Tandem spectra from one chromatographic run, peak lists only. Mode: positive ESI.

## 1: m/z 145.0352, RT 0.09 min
strong (>30%): 122.0192
medium (5-30%): 84.9597 97.0072 121.9662
weak (<5%): 62.9294 78.9972 102.9706 104.0086 123.0227

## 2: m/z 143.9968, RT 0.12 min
strong (>30%): 84.9598 120.0236 122.0192
medium (5-30%): 97.0077 102.9702 121.9662
weak (<5%): 84.9376 102.0130 102.9482 120.9810

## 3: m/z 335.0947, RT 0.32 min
strong (>30%): 335.0946
medium (5-30%): 204.0185
weak (<5%): 84.0812 114.0908 246.0284

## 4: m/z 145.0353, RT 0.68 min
strong (>30%): 122.0192
medium (5-30%): 84.9597 97.0077 121.9659
weak (<5%): 103.0543 104.0086

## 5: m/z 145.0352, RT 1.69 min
strong (>30%): 122.0192
medium (5-30%): 84.9598 97.0076 121.9661

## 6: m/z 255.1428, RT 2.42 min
strong (>30%): 232.9286 255.1425
medium (5-30%): 83.0220 84.9599 112.8559 195.1112
weak (<5%): 60.9983

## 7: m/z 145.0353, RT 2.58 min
strong (>30%): 122.0192
medium (5-30%): 84.9597 97.0077 121.9661
weak (<5%): 62.9294 104.0084

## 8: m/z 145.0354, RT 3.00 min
strong (>30%): 122.0191
medium (5-30%): 84.9597 97.0076 121.9661
weak (<5%): 62.9294 78.9971 104.0086 105.0701 118.0650 145.0349

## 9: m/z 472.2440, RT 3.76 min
strong (>30%): 180.1018
medium (5-30%): 168.0662 303.1718 347.1601
weak (<5%): 124.0757 241.8376 263.1910 317.0833 388.0411 472.2432

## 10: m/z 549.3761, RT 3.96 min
strong (>30%): 80.9480 549.3725
medium (5-30%): 82.9450 189.7849 335.3019 487.9004 498.2739 520.8180
weak (<5%): 62.9185

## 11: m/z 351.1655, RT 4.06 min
strong (>30%): 226.0812 351.1675
medium (5-30%): 209.1321 226.1026 333.2207
weak (<5%): 85.0651 111.9659 169.1009 197.1323 254.3164 297.2207 315.1786

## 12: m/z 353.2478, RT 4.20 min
strong (>30%): 353.2497
medium (5-30%): 81.0699 95.0853 105.0700 109.1011 145.1011 157.1014 159.1174 173.1327 183.1156 197.1327 211.1486 225.1638 335.2361

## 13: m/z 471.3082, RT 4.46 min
strong (>30%): 471.3089
medium (5-30%): 137.0963 199.1473 225.8365 431.2785
weak (<5%): 50.9427

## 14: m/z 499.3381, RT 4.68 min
strong (>30%): 499.3446
medium (5-30%): 90.9767 105.0372 276.0826 339.1605

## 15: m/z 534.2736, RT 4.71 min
strong (>30%): 447.2421 465.2516
medium (5-30%): 357.9803 429.2278 448.2448 466.2529 493.2473 511.2575
weak (<5%): 54.9148 65.0410 68.9944 82.0138 90.9879 362.0926

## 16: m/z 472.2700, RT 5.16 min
strong (>30%): 80.9480 431.2458 449.2574
medium (5-30%): 346.1821 413.2361 432.2505 450.2591
weak (<5%): 68.9585 134.0776

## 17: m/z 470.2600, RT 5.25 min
strong (>30%): 429.2293 447.2416
medium (5-30%): 215.0396 228.1590 448.2459
weak (<5%): 53.9557 85.8899

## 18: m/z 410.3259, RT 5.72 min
strong (>30%): 175.1477 211.1457 215.1804 357.2785 410.3228
medium (5-30%): 236.0627 328.2285 375.7607 381.2505

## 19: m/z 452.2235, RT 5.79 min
strong (>30%): 411.1971 429.2094
medium (5-30%): 157.1015 160.1223 311.2552 335.1475 369.2814 412.2084 430.2115

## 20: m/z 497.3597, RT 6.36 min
strong (>30%): 497.3634
medium (5-30%): 104.1071 114.0516 184.0726 345.2390 404.4128
weak (<5%): 70.0567

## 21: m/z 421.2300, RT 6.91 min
strong (>30%): 321.2097 339.2208 357.2313
medium (5-30%): 65.9275 421.2329

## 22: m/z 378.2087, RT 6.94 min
strong (>30%): 123.0440 335.1676 337.1816 355.1913
medium (5-30%): 244.0006 323.8938 333.1508 338.1827 356.1950

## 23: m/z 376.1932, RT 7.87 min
strong (>30%): 335.1662
medium (5-30%): 331.1365 333.1503 336.1701
weak (<5%): 237.0564 334.1691

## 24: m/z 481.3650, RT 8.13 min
strong (>30%): 481.3653
medium (5-30%): 191.1046
weak (<5%): 51.9394 157.1914 213.9578 274.1010 313.2490 329.2452 450.8006

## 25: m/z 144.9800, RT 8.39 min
strong (>30%): 121.9661
medium (5-30%): 62.9294 103.9555
weak (<5%): 144.9820

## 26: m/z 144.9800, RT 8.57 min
strong (>30%): 121.9661
medium (5-30%): 62.9294 103.9555
weak (<5%): 144.9820

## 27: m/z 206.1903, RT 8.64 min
strong (>30%): 115.9640 206.1902
medium (5-30%): 113.9636 133.9747 184.0013
weak (<5%): 80.9479 114.9656 116.9719 131.9738 132.9754 134.0956 165.1142 165.9909

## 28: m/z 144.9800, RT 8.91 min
strong (>30%): 121.9661
medium (5-30%): 62.9294 103.9555
weak (<5%): 144.9820

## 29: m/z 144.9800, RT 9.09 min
strong (>30%): 121.9660
medium (5-30%): 62.9294 103.9555
weak (<5%): 144.9820

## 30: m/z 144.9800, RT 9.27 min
strong (>30%): 121.9661
medium (5-30%): 62.9294 103.9555
weak (<5%): 144.9821

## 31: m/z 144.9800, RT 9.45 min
strong (>30%): 121.9661
medium (5-30%): 62.9294 103.9555
weak (<5%): 144.9820

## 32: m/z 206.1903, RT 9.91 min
strong (>30%): 115.9640 206.1903
medium (5-30%): 133.9743 184.0019
weak (<5%): 156.9911

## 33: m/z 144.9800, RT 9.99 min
strong (>30%): 121.9661
medium (5-30%): 62.9294 103.9555
weak (<5%): 144.9822

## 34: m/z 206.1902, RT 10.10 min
strong (>30%): 115.9639 206.1902
medium (5-30%): 133.9743 184.0019
weak (<5%): 50.9765 116.9719 149.9833 165.9906 175.9086

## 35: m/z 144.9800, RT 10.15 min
strong (>30%): 121.9661
medium (5-30%): 62.9294 103.9556
weak (<5%): 144.9818

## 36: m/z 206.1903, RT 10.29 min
strong (>30%): 115.9640 206.1903
medium (5-30%): 133.9746 165.9915 184.0010
weak (<5%): 86.8866 116.9718 120.1426 134.0958 156.9902

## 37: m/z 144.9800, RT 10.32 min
strong (>30%): 121.9661
medium (5-30%): 62.9294 103.9555
weak (<5%): 144.9822

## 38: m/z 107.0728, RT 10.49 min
strong (>30%): 107.0729
weak (<5%): 69.0816 92.0498 96.0433 98.0195

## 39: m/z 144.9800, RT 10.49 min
strong (>30%): 121.9660
medium (5-30%): 62.9294 103.9555 144.9820

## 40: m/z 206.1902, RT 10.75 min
strong (>30%): 115.9641 206.1903
medium (5-30%): 116.9719 133.9745 165.9905 184.0014
weak (<5%): 155.0183 156.9903 157.1716

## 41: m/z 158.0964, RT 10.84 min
strong (>30%): 90.9767 158.0965
medium (5-30%): 117.9596
weak (<5%): 102.0914

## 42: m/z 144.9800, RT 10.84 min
strong (>30%): 121.9661
medium (5-30%): 62.9294 103.9555 144.9822

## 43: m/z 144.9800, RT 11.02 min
strong (>30%): 121.9661
medium (5-30%): 62.9294 103.9555
weak (<5%): 144.9821

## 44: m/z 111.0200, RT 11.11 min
strong (>30%): 70.0654 83.0608

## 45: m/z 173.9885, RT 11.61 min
strong (>30%): 109.0656 132.0810

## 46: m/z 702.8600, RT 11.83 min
strong (>30%): 90.9766 158.9644 226.9515
medium (5-30%): 362.9260
weak (<5%): 77.8736 135.0344 217.8785 240.9388 286.2957 330.9640

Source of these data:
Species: Rattus
MS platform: Q Exactive
Preparation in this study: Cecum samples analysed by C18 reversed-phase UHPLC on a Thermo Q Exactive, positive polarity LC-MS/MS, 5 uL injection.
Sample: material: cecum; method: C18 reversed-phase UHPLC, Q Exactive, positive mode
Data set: SEED - Rat Cecum
Tags: SEED, CMI, rat, cecum
